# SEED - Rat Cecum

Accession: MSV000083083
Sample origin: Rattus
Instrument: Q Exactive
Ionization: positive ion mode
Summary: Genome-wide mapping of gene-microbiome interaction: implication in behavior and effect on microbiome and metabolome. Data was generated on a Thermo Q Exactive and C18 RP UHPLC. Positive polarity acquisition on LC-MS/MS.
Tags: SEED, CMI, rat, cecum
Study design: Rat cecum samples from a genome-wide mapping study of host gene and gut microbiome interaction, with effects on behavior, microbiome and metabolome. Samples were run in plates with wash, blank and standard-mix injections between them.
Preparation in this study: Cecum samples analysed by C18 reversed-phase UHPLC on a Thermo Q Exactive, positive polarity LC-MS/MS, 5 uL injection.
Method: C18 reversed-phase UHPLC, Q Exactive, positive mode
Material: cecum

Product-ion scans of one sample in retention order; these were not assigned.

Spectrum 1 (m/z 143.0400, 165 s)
60.9580   3,
60.9869   3,
78.9970   9,
84.9597   37,
97.0075   22,
102.0129   10,
102.9702   5,
120.0235   100

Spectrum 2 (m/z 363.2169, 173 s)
85.0649   81,
145.1011   35,
194.0807   48,
199.1487   34,
281.1896   45,
299.1991   40,
317.2101   86,
327.1947   35,
345.2060   100,
363.2195   57

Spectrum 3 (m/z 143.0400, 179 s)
60.9580   3,
60.9869   3,
78.9972   7,
84.9597   30,
97.0075   21,
102.0130   8,
102.9702   4,
120.0235   100

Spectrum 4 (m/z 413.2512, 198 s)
110.0709   7,
112.8505   6,
156.0765   6,
211.2500   6,
263.7775   8,
266.1033   8,
273.7874   6,
279.3111   7,
373.2347   13,
413.2512   100

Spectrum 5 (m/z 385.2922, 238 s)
64.9777   12,
68.8974   5,
177.1273   7,
189.2411   6,
211.1751   7,
233.1387   6,
256.9964   6,
305.8464   7,
340.1831   7,
385.2923   100

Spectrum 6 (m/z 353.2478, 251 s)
55.0545   5,
81.0703   9,
95.0379   6,
105.0698   7,
157.1011   10,
169.0450   7,
317.2267   7,
335.2367   27,
353.2428   100

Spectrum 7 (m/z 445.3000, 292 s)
75.0266   19,
308.8890   4,
445.3041   100

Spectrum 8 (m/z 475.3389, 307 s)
80.9480   7,
82.9450   50,
130.9382   4,
148.1298   5,
248.9453   4,
297.9695   4,
333.7741   4,
350.1448   4,
453.2545   4,
475.3388   100

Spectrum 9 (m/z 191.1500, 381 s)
67.9543   6,
133.0652   10,
145.1026   7,
148.1120   100,
191.1532   98

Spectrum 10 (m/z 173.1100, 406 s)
83.9189   1,
90.9031   10,
130.9663   2,
131.0853   2,
131.9296   10,
148.9769   6,
149.9405   25,
150.0141   5,
173.1072   100

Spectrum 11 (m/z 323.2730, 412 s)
81.0703   11,
95.0856   24,
109.1013   10,
133.1016   8,
135.1169   24,
145.1010   9,
149.1320   8,
227.1793   11,
229.1957   8,
323.2768   100

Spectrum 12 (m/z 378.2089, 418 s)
101.1132   3,
191.0698   3,
277.2101   3,
298.1931   3,
333.1530   3,
335.1660   42,
337.1819   100,
338.1852   6,
353.1798   4,
355.1924   36

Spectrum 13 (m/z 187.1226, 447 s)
58.0063   2,
66.0954   2,
82.0328   2,
88.0215   17,
95.9022   2,
122.9641   3,
187.1228   100

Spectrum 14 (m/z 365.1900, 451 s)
62.0145   4,
269.8105   7,
279.1042   9,
281.1191   26,
283.1372   7,
299.1292   13,
301.1457   100,
302.1475   6,
319.1566   46,
323.2006   6

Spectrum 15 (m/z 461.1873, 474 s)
69.9093   3,
80.9478   9,
90.9767   25,
121.1100   4,
161.0546   4,
165.0906   16,
166.0948   7,
325.2107   100,
326.2129   8,
438.7983   4

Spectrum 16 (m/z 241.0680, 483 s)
53.7960   73,
59.1645   85,
62.6535   77,
83.1097   88,
91.8461   87,
100.5320   100,
113.1784   91,
113.2347   96,
139.3052   98,
154.4464   94

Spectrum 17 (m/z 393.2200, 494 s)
284.7672   4,
307.1335   6,
309.1506   24,
311.1667   17,
327.1619   5,
329.1401   5,
329.1773   100,
330.1804   8,
344.6560   5,
347.1882   25

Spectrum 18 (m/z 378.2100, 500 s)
69.9069   4,
72.9374   7,
237.0578   7,
333.1499   6,
335.1661   40,
337.1822   100,
338.1841   7,
355.1921   53,
356.1937   7,
375.4449   5

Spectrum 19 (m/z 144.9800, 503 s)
62.9294   20,
103.9555   13,
121.9661   100,
144.9822   4

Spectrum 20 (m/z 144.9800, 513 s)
62.9294   20,
103.9555   13,
121.9660   100,
144.9821   4

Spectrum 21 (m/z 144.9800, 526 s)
62.9294   18,
103.9555   14,
121.9661   100,
144.9820   4

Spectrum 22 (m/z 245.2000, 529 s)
60.0833   6,
245.2011   100

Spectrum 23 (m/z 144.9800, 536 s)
62.9294   18,
103.9555   11,
121.9660   100,
144.9820   4

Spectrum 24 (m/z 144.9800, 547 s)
62.9294   19,
103.9555   13,
121.9660   100,
144.9822   5

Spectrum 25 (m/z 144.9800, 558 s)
62.9294   20,
103.9554   12,
121.9660   100,
144.9818   4

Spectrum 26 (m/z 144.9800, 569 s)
62.9294   18,
103.9554   12,
121.9660   100,
144.9822   3

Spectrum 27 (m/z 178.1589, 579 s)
80.0707   2,
178.1588   100

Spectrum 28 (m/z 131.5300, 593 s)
60.0475   5,
69.0537   5,
87.0312   6,
88.0043   100,
89.0020   27,
97.0096   48,
115.9640   29

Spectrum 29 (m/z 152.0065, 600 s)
56.9952   7,
88.0043   100,
95.8773   8,
96.0737   8,
97.0096   39,
115.9642   12,
137.9353   9

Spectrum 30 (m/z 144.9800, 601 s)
62.9294   18,
103.9555   10,
121.9660   100,
144.9820   5

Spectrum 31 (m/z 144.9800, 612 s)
62.9295   18,
103.9556   14,
121.9660   100,
144.9824   5

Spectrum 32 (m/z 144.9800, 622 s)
62.9294   17,
103.9555   12,
120.9650   2,
121.9661   100,
144.9821   4

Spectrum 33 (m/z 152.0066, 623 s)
88.0044   100,
89.0022   18,
97.0096   20,
109.0758   11,
111.0205   11,
115.9639   22

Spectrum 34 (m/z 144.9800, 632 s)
62.9294   19,
103.9555   11,
121.9661   100,
144.9820   3

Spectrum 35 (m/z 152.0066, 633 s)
88.0043   100,
89.0026   16,
97.0095   74,
100.0139   19,
111.0202   24

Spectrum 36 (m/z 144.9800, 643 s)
62.9295   17,
103.9556   13,
121.9661   100,
144.9821   5

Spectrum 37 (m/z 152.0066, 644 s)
87.9770   22,
88.0040   100,
91.9246   15,
110.0713   14

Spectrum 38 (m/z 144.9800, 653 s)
62.9294   21,
103.9555   12,
121.9661   100,
144.9816   4

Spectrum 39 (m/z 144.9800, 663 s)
62.9294   19,
103.9555   14,
121.9661   100,
144.9821   5

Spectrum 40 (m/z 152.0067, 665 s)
67.0130   7,
70.0459   6,
83.9808   7,
87.9771   30,
88.0043   100,
89.0022   10,
97.0099   47,
111.0552   7,
138.9806   9

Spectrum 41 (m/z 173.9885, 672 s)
60.0033   46,
71.0051   49,
108.9794   44,
132.0811   100

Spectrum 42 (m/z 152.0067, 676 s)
87.9770   64,
88.0042   100,
97.0095   47,
110.0714   15

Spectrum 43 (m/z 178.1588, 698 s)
73.0957   2,
178.1589   100

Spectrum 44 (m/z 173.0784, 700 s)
172.0877   2,
172.1120   17,
173.0784   100,
173.1069   90
